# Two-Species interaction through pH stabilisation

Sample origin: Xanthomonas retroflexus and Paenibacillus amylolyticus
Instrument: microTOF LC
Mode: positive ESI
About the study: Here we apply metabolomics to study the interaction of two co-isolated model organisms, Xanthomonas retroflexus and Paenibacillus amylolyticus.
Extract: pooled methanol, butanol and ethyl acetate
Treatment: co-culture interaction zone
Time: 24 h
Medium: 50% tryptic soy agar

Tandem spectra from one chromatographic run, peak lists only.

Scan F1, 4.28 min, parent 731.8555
129.1052 6
166.0904 6
167.0864 3
181.0999 3
209.0953 4
217.1379 22
218.1402 3
226.1583 40
245.1290 6
263.1430 100
264.1455 23
326.1756 7
340.1364 11
389.2203 6
459.2102 5
487.1998 4
588.3073 3
714.3827 6

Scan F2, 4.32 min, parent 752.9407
126.0585 2
169.1351 2
183.1511 3
195.1145 3
197.1314 2
211.1479 4
263.1423 60
264.1450 8
296.1961 2
308.2005 5
360.1950 100
361.1989 18
362.1996 2
409.2463 4
424.7493 2
537.3045 3
638.3524 4
751.4388 2

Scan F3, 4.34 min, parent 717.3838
169.1360 17
189.0910 13
245.1191 100
246.1217 10
292.1316 13
296.1973 13
310.1465 22
342.1856 23
381.2159 35
382.2165 8
409.2120 56
410.2145 22
427.2692 12
455.2660 21
480.2875 11
508.2758 32
583.3279 29
584.3254 10

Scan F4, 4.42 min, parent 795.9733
169.1376 36
183.1517 55
197.1301 27
199.1093 56
209.0954 37
211.1467 58
227.1052 61
231.1735 100
280.1698 85
308.1638 45
324.2312 36
326.1729 52
393.2477 54
421.2457 31
439.2568 38
441.3055 53
478.2643 35
566.3219 28

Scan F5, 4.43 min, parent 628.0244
136.0790 85
137.0828 11
169.1364 32
181.0996 48
183.1512 9
197.1306 17
209.0971 8
211.1508 9
230.1118 16
231.1733 31
241.0871 8
258.1025 15
275.1063 28
292.1320 100
293.1288 13
393.2243 10
421.1731 40
510.8023 14

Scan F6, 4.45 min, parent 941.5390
136.0791 39
169.1370 19
181.1005 24
197.1307 13
211.1474 16
231.1735 18
258.1082 14
275.1051 17
292.1325 100
293.1328 19
310.2152 11
324.2308 10
421.1734 64
422.1746 16
441.3091 25
615.8752 10
617.2952 12
730.3803 10

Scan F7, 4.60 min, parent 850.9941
169.1379 57
183.1538 28
197.1309 13
211.1488 37
231.1746 52
310.2142 9
324.2316 17
338.1388 64
339.1424 10
409.2125 60
410.2169 15
437.2068 100
438.2100 25
441.3105 29
461.2738 9
550.2889 25
607.3120 12
615.8779 9

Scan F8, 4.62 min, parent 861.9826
169.1378 70
183.1536 31
197.1320 18
211.1486 36
231.1748 59
324.2324 18
338.1389 60
339.1415 11
409.2110 63
410.2193 17
437.2069 100
438.2091 24
441.3100 31
461.2746 11
550.2904 24
551.2910 11
607.3115 14
861.9951 41

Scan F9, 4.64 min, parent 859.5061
169.1376 55
183.1534 26
197.1317 12
211.1476 30
231.1745 54
324.2338 20
338.1388 52
339.1419 9
409.2113 56
410.2177 17
437.2069 100
438.2101 23
441.3106 31
461.2736 10
550.2902 27
607.3113 10
615.8757 9
630.8469 9

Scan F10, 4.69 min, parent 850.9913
169.1359 45
183.1524 23
197.1316 13
211.1477 29
231.1745 49
310.2097 8
324.2326 14
338.1374 51
409.2110 55
410.2166 15
437.2053 100
438.2077 24
441.3094 31
461.2727 11
517.8168 7
550.2867 20
607.3089 10
630.8400 9

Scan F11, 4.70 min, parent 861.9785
169.1368 47
183.1526 30
197.1325 13
211.1482 36
231.1740 57
232.1750 14
310.2122 13
324.2306 13
338.1366 65
339.1419 12
409.2096 74
410.2174 15
437.2051 100
438.2059 25
441.3096 30
550.2884 31
615.8781 13
861.9896 40

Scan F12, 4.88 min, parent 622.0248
269.9383 2
274.9361 1
287.9496 1
289.9497 2
309.9562 1
331.9557 4
351.9614 3
373.9638 2
393.9718 4
413.9766 4
415.9731 2
455.9856 3
475.9962 4
477.9871 7
540.0050 17
541.0152 2
558.0173 6
622.0287 100

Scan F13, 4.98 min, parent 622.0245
269.9405 3
289.9458 2
309.9546 2
331.9574 3
333.9545 1
353.9619 2
391.9756 1
393.9724 4
413.9790 4
415.9727 3
455.9879 3
457.9837 2
475.9968 4
477.9853 7
540.0071 17
541.0065 2
558.0185 7
622.0300 100

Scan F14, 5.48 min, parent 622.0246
269.9396 1
274.9368 1
289.9481 2
290.9307 2
333.9514 1
351.9657 2
353.9521 2
393.9682 4
413.9742 5
415.9715 3
455.9870 3
457.9850 2
475.9926 3
477.9897 6
540.0062 14
541.0031 2
558.0161 7
622.0287 100

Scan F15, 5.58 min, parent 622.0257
186.9658 1
245.9406 2
267.9434 1
289.9482 2
311.9508 1
329.9578 2
331.9550 1
351.9597 2
393.9695 4
413.9775 4
415.9740 3
455.9869 2
475.9887 5
477.9897 7
540.0051 16
541.0051 2
558.0140 4
622.0278 100

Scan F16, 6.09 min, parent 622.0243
269.9414 2
274.9391 2
287.9490 3
289.9459 3
290.9289 3
331.9572 2
351.9620 3
393.9756 5
413.9783 5
415.9738 2
437.1954 2
455.9847 4
457.9821 2
475.9948 5
477.9859 8
540.0048 18
558.0228 3
622.0286 100

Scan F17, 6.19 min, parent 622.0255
229.9306 2
289.9458 3
290.9293 3
309.9551 2
329.9577 2
331.9573 5
333.9504 2
351.9623 3
393.9734 4
413.9780 3
415.9734 2
455.9852 5
475.9894 4
477.9841 6
540.0064 18
541.0049 2
558.0159 6
622.0282 100

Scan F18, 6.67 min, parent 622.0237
267.9472 2
269.9432 1
287.9502 2
289.9503 2
290.9321 1
311.9471 2
331.9556 3
351.9623 2
393.9747 4
413.9773 2
415.9743 3
455.9874 3
475.9963 4
477.9904 5
540.0073 16
558.0168 4
559.0227 1
622.0303 100

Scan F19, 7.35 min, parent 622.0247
269.9384 2
287.9506 2
289.9442 2
290.9307 2
329.9615 2
331.9554 3
393.9717 5
413.9729 3
415.9716 2
455.9860 3
475.9916 4
477.9897 9
540.0070 18
541.0082 2
558.0156 5
622.0297 100

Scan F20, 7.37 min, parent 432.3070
98.0592 2
119.0831 4
120.0830 4
145.0501 2
172.1162 15
173.1161 3
200.1110 12
201.1145 3
218.1207 53
219.1224 5
246.1177 9
264.1252 3
386.3076 100
387.3091 32
388.3123 4
432.3111 9

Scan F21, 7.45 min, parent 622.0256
229.9312 2
247.9353 2
269.9406 2
287.9533 2
289.9452 3
291.9422 2
331.9574 4
351.9594 2
393.9707 5
413.9839 3
415.9784 3
455.9873 3
475.9967 4
477.9872 7
540.0060 17
541.0125 3
558.0192 4
622.0292 100

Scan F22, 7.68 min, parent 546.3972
121.0690 16
133.0899 7
147.0836 18
149.0979 5
165.0950 16
177.1161 9
209.1195 8
247.2094 100
248.2131 13
273.2227 5
291.2334 68
292.2364 17
403.2317 11

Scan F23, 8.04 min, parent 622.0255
267.9430 2
269.9333 2
289.9498 3
292.9273 2
297.2414 8
329.9595 2
331.9572 2
349.1773 2
393.9695 6
413.9766 4
415.9686 2
455.9859 6
475.9980 3
477.9875 7
540.0049 19
541.0086 3
558.0165 5
622.0283 100

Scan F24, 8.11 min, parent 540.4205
102.0955 3
123.1202 7
283.2657 32
284.2679 8
340.3233 100
341.3271 26
366.3392 9

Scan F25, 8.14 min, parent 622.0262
204.9805 2
247.9363 2
269.9405 2
289.9436 2
309.9471 2
331.9577 3
351.9621 2
393.9742 4
413.9729 3
415.9733 3
455.9837 3
457.9744 2
475.9939 5
477.9873 6
540.0082 14
558.0175 4
619.4380 2
622.0306 100

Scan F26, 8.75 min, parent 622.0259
267.9444 2
289.9469 2
290.9261 2
292.9178 1
309.9598 1
331.9550 4
351.9593 2
393.9727 5
413.9729 4
415.9770 3
455.9920 4
475.9958 4
477.9871 6
540.0066 17
541.0084 2
558.0183 5
622.0295 100

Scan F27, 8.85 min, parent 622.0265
269.9388 3
289.9485 2
290.9303 2
291.9428 2
331.9580 3
351.9626 2
393.9704 5
395.9677 2
413.9713 3
415.9708 4
455.9882 4
457.9789 2
475.9969 5
477.9849 6
540.0078 17
541.0089 2
558.0173 7
622.0295 100

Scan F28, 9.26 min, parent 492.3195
251.0484 61
307.1121 79
308.1140 11
363.1725 100
364.1770 29
419.2354 10
420.2337 5

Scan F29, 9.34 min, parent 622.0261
245.9351 2
267.9432 3
274.9363 2
289.9506 3
291.9376 2
331.9540 3
351.9654 4
393.9712 4
413.9771 6
415.9727 4
455.9873 4
475.9954 4
477.9887 8
540.0069 13
541.0096 3
558.0187 6
622.0276 100

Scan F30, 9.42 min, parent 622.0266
247.9372 2
274.9354 2
287.9504 3
289.9454 3
331.9551 4
351.9663 2
353.9589 2
393.9722 6
413.9766 3
415.9733 2
455.9836 5
475.9925 5
477.9873 6
478.9889 2
540.0049 19
541.0051 2
558.0156 6
622.0287 100

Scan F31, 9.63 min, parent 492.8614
250.0666 14
251.0564 4
267.0287 21
306.1295 33
307.1249 8
323.0904 20
324.0996 3
362.1893 100
363.1889 22
364.1944 4
379.1555 11
380.1554 4
418.2502 30
419.2536 9
474.3124 5

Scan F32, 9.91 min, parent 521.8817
429.2777 8
479.2704 100
480.2738 32

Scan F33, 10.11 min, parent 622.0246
245.9391 2
269.9410 2
287.9536 2
329.9664 2
331.9579 3
351.9612 2
393.9731 3
413.9767 3
415.9725 3
455.9857 3
475.9961 4
477.9899 6
540.0083 14
541.0104 2
558.0232 5
619.0983 9
620.1006 6
622.0314 100

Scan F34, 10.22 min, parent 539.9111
282.2833 5
369.2615 3
371.2341 4
537.3106 100
538.3137 43

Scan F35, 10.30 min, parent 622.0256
229.9278 1
269.9405 2
289.9477 2
290.9292 1
291.9376 1
331.9551 3
351.9629 2
353.9547 1
393.9705 4
413.9781 2
415.9732 2
455.9857 3
475.9966 3
477.9879 6
540.0044 14
541.0089 2
558.0165 4
622.0285 100

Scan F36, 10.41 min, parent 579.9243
117.0951 60
173.1555 100
231.1974 40
233.1813 36
311.2217 50
369.2600 53
371.2385 58
413.2730 40
427.3011 35
429.2768 71
430.2790 32

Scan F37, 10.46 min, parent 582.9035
173.1567 3
311.2198 2
369.2584 3
413.2560 3
505.3358 2
582.9071 100

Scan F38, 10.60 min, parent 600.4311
115.1138 37
117.0960 28
173.1568 100
175.1347 22
231.1990 18
311.2212 34
313.2005 31
329.2315 13
369.2626 39
370.2664 15
371.2417 54
387.2737 28
429.2846 25
445.3114 23
487.3270 17
543.3863 20
545.3632 16
561.3928 21

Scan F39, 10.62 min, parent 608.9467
115.1143 30
117.0941 47
173.1556 100
233.1752 14
255.1584 13
311.2245 22
369.2622 34
371.2469 25
389.2561 12
427.2992 15
429.2800 20
487.3275 13

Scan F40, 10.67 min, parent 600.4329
115.1138 26
117.0941 29
173.1571 100
175.1347 19
231.1969 15
233.1797 13
255.1605 13
311.2251 33
369.2621 33
371.2428 36
387.2727 21
427.3075 23
429.2869 31
445.3138 16
485.3473 19
487.3258 15
503.3593 11
543.3795 15

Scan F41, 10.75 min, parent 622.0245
288.9391 1
289.9495 2
290.9272 2
329.9594 2
331.9564 2
351.9612 3
352.9526 2
373.9669 2
393.9751 4
413.9798 4
415.9759 3
455.9872 3
475.9922 3
477.9858 6
540.0076 18
541.0102 2
558.0170 6
622.0303 100

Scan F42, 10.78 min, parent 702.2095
207.0341 7
223.0673 37
224.0676 7
225.0486 22
267.0028 18
281.0549 26
285.0125 30
299.0643 35
300.0665 10
341.0205 22
342.0214 7
355.0722 100
356.0732 33
357.0714 17
359.0312 36
360.0308 11
371.1045 10
429.0907 10

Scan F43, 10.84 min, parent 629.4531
115.1150 33
117.0944 26
173.1561 100
175.1361 14
231.1993 20
255.1607 16
311.2223 35
313.2030 18
369.2621 27
371.2431 34
387.2755 27
427.3082 19
429.2842 33
445.3133 21
485.3406 18
487.3240 16
543.3823 23
545.3743 11

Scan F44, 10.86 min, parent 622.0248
115.0802 2
117.0939 2
173.1574 3
269.9413 2
289.9471 2
290.9323 2
331.9605 3
351.9649 2
393.9729 5
413.9778 2
415.9713 2
455.9890 3
475.9952 4
477.9873 8
540.0045 14
541.0081 2
558.0178 5
622.0280 100

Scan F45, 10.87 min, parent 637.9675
115.1152 25
117.0946 20
173.1565 100
231.1987 33
233.1769 14
311.2240 24
313.2002 22
369.2623 30
371.2437 24
387.2735 22
427.3024 15
429.2859 28
445.3127 14
446.3185 11
485.3414 15
487.3246 16
563.3720 10
621.4175 12

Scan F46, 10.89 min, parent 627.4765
115.1133 33
117.0935 38
173.1562 100
174.1592 12
231.1978 27
233.1767 20
255.1572 15
311.2227 35
313.2029 12
369.2623 32
371.2408 29
387.2703 19
427.3055 22
429.2837 37
445.3151 15
485.3451 17
487.3257 16
543.3878 13

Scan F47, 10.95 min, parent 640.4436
173.1559 4
311.2245 1
369.2607 1
371.2415 2
387.2762 1
429.2856 2
447.2918 1
485.3440 1
640.4487 100

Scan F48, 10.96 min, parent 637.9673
115.1152 52
173.1563 100
231.1957 56
371.2464 41
387.2746 36
429.2795 55
445.3103 39
599.3246 39

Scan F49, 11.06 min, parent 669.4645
115.1144 1
117.0937 1
173.1567 3
231.1981 1
255.1576 1
311.2226 1
313.2005 1
369.2627 1
370.2669 1
371.2421 1
387.2703 1
427.3071 1
429.2826 1
445.3137 1
487.3290 1
543.3881 1
669.4717 100

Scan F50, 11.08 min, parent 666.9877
115.1145 32
117.0945 18
173.1560 100
174.1595 9
231.1983 32
233.1769 14
255.1599 10
311.2213 20
313.2019 10
369.2621 27
371.2431 27
387.2712 14
427.3042 13
429.2825 33
445.3140 12
485.3448 10
601.4290 9
621.4208 10

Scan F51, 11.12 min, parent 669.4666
115.1156 1
173.1556 3
174.1605 1
231.1985 1
311.2231 1
313.2002 1
369.2631 1
371.2435 1
387.2676 1
427.3054 1
429.2828 1
430.2883 1
445.3181 1
505.3398 1
543.3828 1
545.3704 1
669.4727 100

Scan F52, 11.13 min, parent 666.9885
115.1145 38
117.0925 23
173.1561 100
231.1976 46
233.1753 17
255.1600 12
311.2213 31
313.1994 12
369.2612 27
371.2419 32
387.2742 17
427.3034 17
429.2835 24
445.3130 13
447.2932 14
487.3279 12
503.3564 16
621.4202 12

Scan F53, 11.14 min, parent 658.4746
115.1148 32
117.0956 19
173.1555 100
231.1989 29
233.1775 21
255.1561 22
311.2229 27
313.1999 14
369.2630 44
371.2438 37
387.2724 23
427.3054 19
429.2832 53
445.3117 19
485.3438 15
487.3262 17
503.3520 18
543.3839 20

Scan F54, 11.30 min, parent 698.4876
115.1134 1
117.0946 1
173.1571 3
231.1982 2
311.2216 1
313.1999 1
369.2635 1
371.2425 1
387.2714 1
427.3044 1
429.2822 1
485.3427 1
698.4934 100

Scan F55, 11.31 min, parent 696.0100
115.1151 31
117.0947 15
173.1563 100
231.1974 37
233.1788 10
255.1573 8
311.2209 12
313.2016 10
369.2611 17
371.2415 24
387.2696 9
427.3025 9
429.2831 19
445.3111 9
485.3474 9
487.3257 8
543.3867 9
679.4626 8

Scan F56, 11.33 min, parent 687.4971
115.1146 37
117.0949 22
173.1558 100
175.1344 15
231.1978 38
233.1770 17
255.1587 14
311.2204 22
369.2629 23
371.2401 35
387.2751 19
427.3042 12
429.2820 28
445.3126 15
485.3452 15
487.3238 15
503.3552 12
543.3830 14

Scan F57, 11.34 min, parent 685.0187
115.1138 26
117.0927 22
173.1569 100
174.1580 11
175.1366 10
231.1980 32
233.1773 19
311.2219 16
313.1999 10
369.2632 31
371.2462 25
387.2712 14
427.3057 17
429.2849 34
445.3178 15
487.3236 13
503.3531 13
543.3868 14

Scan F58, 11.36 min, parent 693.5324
115.1135 25
117.0950 14
173.1562 100
174.1584 8
185.1364 8
231.1997 35
233.1773 21
289.2390 9
311.2216 16
313.1965 9
369.2645 22
371.2430 19
387.2726 12
427.3007 11
429.2850 15
445.3141 8
485.3451 9
503.3573 9

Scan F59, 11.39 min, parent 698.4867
115.1146 2
173.1553 6
231.1979 3
289.2406 1
311.2226 1
313.2021 1
369.2628 1
371.2440 2
429.2841 2
445.3056 1
485.3478 1
487.3201 2
511.2609 1
543.3804 1
567.3279 1
623.3915 1
679.4615 2
698.4922 100

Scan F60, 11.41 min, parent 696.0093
117.0948 30
173.1568 100
231.1978 39
313.2012 27
371.2370 52
429.2861 26
445.3079 22
511.2560 28
567.3334 27
623.3868 23
